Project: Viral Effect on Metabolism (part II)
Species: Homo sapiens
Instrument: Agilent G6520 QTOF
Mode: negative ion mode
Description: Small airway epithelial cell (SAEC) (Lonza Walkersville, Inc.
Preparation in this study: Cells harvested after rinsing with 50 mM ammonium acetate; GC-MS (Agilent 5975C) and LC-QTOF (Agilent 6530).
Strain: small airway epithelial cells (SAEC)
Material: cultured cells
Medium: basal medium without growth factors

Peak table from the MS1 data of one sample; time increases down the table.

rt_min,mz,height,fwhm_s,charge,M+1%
8.37,134.974,1.2e3,48,-,-
8.38,307.015,2.0e3,22,-,-
8.38,459.305,1.5e3,46,-,-
8.40,377.191,1.5e3,44,-,-
8.40,210.920,1.3e3,31,-,-
8.40,419.236,1.3e3,18,-,-
8.42,194.987,1.5e3,79,-,-
8.42,128.035,1.3e3,19,-,-
8.43,234.051,1.2e3,16,-,-
8.45,430.974,1.9e3,153,-,-
8.45,307.019,1.5e3,9,-,-
8.45,250.034,1.2e3,13,-,-
8.47,196.999,1.8e3,20,-,-
8.48,311.170,1.5e3,31,-,-
8.48,390.248,1.3e3,44,-,-
8.48,339.194,1.2e3,27,-,-
8.48,489.286,1.2e3,17,-,-
8.50,263.101,1.8e3,9,-,-
8.50,365.250,1.6e3,18,-,-
8.50,369.100,1.3e3,69,-,-
8.50,351.219,1.1e3,11,-,-
8.52,475.296,1.4e3,48,-,-
8.52,352.092,1.2e3,15,-,-
8.53,254.075,1.5e3,100,-,-
8.53,455.120,1.4e3,61,-,-
8.53,446.272,1.3e3,38,-,-
8.53,183.019,1.3e3,18,-,-
8.53,156.950,1.3e3,11,-,-
8.53,564.342,1.1e3,35,-,-
8.55,289.078,1.6e3,6,-,-
8.55,161.011,1.3e3,18,-,-
8.55,178.979,1.1e3,13,-,-
8.57,316.063,1.6e3,129,-,-
8.57,210.917,1.4e3,16,-,-
8.58,312.989,1.4e3,34,-,-
8.58,502.260,1.2e3,6,-,-
8.60,434.281,1.3e3,50,-,-
8.62,391.233,1.2e3,9,-,-
8.63,291.102,2.1e3,9,-,-
8.63,287.045,1.1e3,28,-,-
8.67,473.284,1.5e3,33,-,-
8.67,317.093,1.2e3,72,-,-
8.67,390.245,1.1e3,12,-,-
8.68,341.027,2.2e3,16,-,-
8.68,289.073,1.4e3,12,-,-
8.68,185.154,1.2e3,167,-,-
8.68,441.108,1.1e3,23,-,-
8.70,176.984,1.7e3,86,-,-
8.70,194.987,1.7e3,85,-,-
8.72,195.043,1.2e3,7,-,-
8.73,327.018,2.4e3,25,-,-
8.73,388.815,1.2e3,137,-,-
8.75,276.049,2.2e3,167,-,-
8.75,234.999,1.4e3,25,-,-
8.75,423.095,1.4e3,65,-,-
8.75,473.276,1.3e3,21,-,-
8.75,275.048,1.2e3,7,-,-
8.75,329.091,1.2e3,44,-,-
8.75,294.985,1.2e3,60,-,-
8.77,208.934,1.4e3,24,-,-
8.77,235.040,1.2e3,11,-,-
8.78,635.355,1.3e3,12,1,58
8.78,502.251,1.2e3,9,-,-
8.78,261.124,1.2e3,17,-,-
8.78,347.011,1.1e3,11,-,-
8.80,250.979,1.5e3,21,-,-
8.82,305.038,1.2e3,20,-,-
8.83,257.044,1.7e3,9,-,-
8.83,263.100,1.5e3,13,-,-
8.83,329.093,1.2e3,31,-,-
8.85,341.029,2.2e3,88,-,-
8.85,316.063,1.8e3,25,-,-
8.85,347.087,1.6e3,95,-,-
8.85,195.046,1.1e3,8,-,-
8.87,326.024,1.3e3,29,-,-
8.87,489.285,1.1e3,10,-,-
8.88,265.029,1.9e3,16,-,-
8.88,287.102,1.5e3,9,-,-
8.88,210.921,1.4e3,28,-,-
8.88,221.028,1.4e3,10,-,-
8.88,462.275,1.3e3,39,-,-
8.88,635.365,1.2e3,28,-,-
8.88,156.950,1.1e3,10,-,-
8.90,232.924,2.0e3,98,-,-
8.92,502.256,1.4e3,22,-,-
8.93,244.986,1.2e3,23,-,-
8.95,311.169,1.5e3,65,-,-
8.95,449.972,1.2e3,33,-,-
8.97,361.190,1.6e3,62,-,-
8.97,289.118,1.4e3,65,-,-
8.97,475.295,1.2e3,16,-,-
8.98,327.020,2.0e3,9,-,-
8.98,254.023,1.2e3,32,-,-
9.00,463.285,1.3e3,49,-,-
9.00,119.136,1.2e3,5,-,-
9.02,221.034,1.2e3,13,-,-
9.02,367.059,1.1e3,9,-,-
9.03,449.284,1.4e3,24,-,-
9.03,352.857,1.1e3,106,-,-
9.05,273.015,1.3e3,29,-,-
9.08,489.292,1.4e3,15,-,-
9.08,244.989,1.2e3,11,-,-
9.08,254.075,1.2e3,29,-,-
9.10,289.073,1.7e3,28,-,-
9.12,287.101,1.9e3,56,-,-
9.12,418.245,1.5e3,25,-,-
9.12,294.181,1.5e3,49,-,-
9.13,475.299,1.4e3,14,-,-
9.15,194.940,1.8e3,22,-,-
9.15,377.190,1.4e3,16,-,-
9.15,446.266,1.3e3,20,-,-
9.15,119.136,1.2e3,18,-,-
9.17,235.045,1.7e3,18,-,-
9.17,473.281,1.6e3,19,-,-
9.18,210.916,1.6e3,27,-,-
9.18,234.999,1.2e3,15,-,-
9.20,165.023,1.7e3,273,-,-
9.20,463.289,1.6e3,10,-,-
9.20,277.053,1.6e3,25,-,-
9.20,347.084,1.2e3,18,-,-
9.22,383.123,1.4e3,29,-,-
9.22,312.988,1.3e3,28,-,-
9.23,397.139,1.5e3,44,-,-
9.27,263.103,1.7e3,26,-,-
9.27,269.042,1.3e3,17,-,-
9.28,781.471,1.2e3,172,-,-
9.30,269.045,1.6e3,11,-,-
9.30,443.091,1.2e3,35,-,-
9.32,459.306,1.8e3,19,-,-
9.32,365.249,1.5e3,22,-,-
9.32,431.176,1.2e3,99,-,-
9.32,178.985,1.2e3,15,-,-
9.33,174.959,2.0e3,54,-,-
9.33,195.042,1.2e3,32,-,-
9.33,287.048,1.2e3,14,-,-
9.35,267.146,1.5e3,56,-,-
9.35,112.986,1.2e3,154,-,-
9.35,354.853,1.2e3,49,-,-
9.37,377.187,1.5e3,10,-,-
9.40,463.285,1.3e3,7,-,-
9.40,497.284,1.2e3,16,-,-
9.42,132.011,1.3e3,11,-,-
9.42,372.117,1.1e3,22,-,-
9.45,489.295,1.6e3,15,-,-
9.45,417.265,1.4e3,19,-,-
9.45,344.995,1.1e3,4,-,-
9.47,271.025,2.3e3,49,-,-
9.47,312.991,1.3e3,33,-,-
9.47,347.089,1.2e3,31,-,-
9.48,334.145,2.2e3,36,-,-
9.48,388.134,2.2e3,260,-,-
9.48,289.074,2.1e3,36,-,-
9.48,210.916,1.5e3,40,-,-
9.48,316.063,1.4e3,24,-,-
9.48,116.999,1.4e3,60,-,-
9.48,254.072,1.2e3,8,-,-
9.50,582.368,1.7e3,59,-,-
9.52,248.051,2.2e3,19,-,-
9.52,119.137,1.2e3,9,-,-
9.53,459.303,1.9e3,16,-,-
9.53,463.291,1.4e3,7,-,-
9.55,635.362,1.3e3,23,-,-
9.57,171.103,1.4e3,69,-,-
9.58,263.105,1.8e3,5,-,-
9.58,315.251,1.4e3,114,-,-
9.58,474.263,1.2e3,22,-,-
9.60,494.292,1.3e3,64,-,-
9.60,367.071,1.2e3,10,-,-
9.62,435.279,1.5e3,8,-,-
9.62,195.043,1.3e3,14,-,-
9.63,460.290,1.1e3,13,-,-
9.63,495.285,1.1e3,14,-,-
9.65,418.250,1.9e3,55,-,-
9.65,494.966,1.4e3,20,-,-
9.67,486.254,1.5e3,54,-,-
9.67,500.259,1.2e3,13,-,-
9.67,383.118,1.2e3,18,-,-
9.67,430.251,1.2e3,18,-,-
9.68,419.239,1.2e3,37,-,-
9.68,504.255,1.2e3,10,-,-
9.70,221.030,1.7e3,43,-,-
9.70,564.340,1.5e3,107,-,-
9.70,462.279,1.2e3,34,-,-
9.70,183.009,1.2e3,18,-,-
9.70,495.277,1.1e3,7,-,-
9.70,275.054,1.1e3,10,-,-
9.72,196.996,2.0e3,52,-,-
9.72,327.014,1.7e3,13,-,-
9.72,383.125,1.3e3,10,-,-
9.72,462.270,1.2e3,12,-,-
9.73,234.049,2.1e3,149,-,-
9.73,361.189,1.8e3,39,-,-
9.73,457.292,1.3e3,26,-,-
9.73,471.259,1.2e3,9,-,-
9.73,420.247,1.2e3,12,-,-
9.75,344.991,1.5e3,20,-,-
9.75,128.036,1.4e3,15,-,-
9.75,472.250,1.4e3,12,-,-
9.75,178.983,1.3e3,88,-,-
9.75,455.121,1.3e3,26,-,-
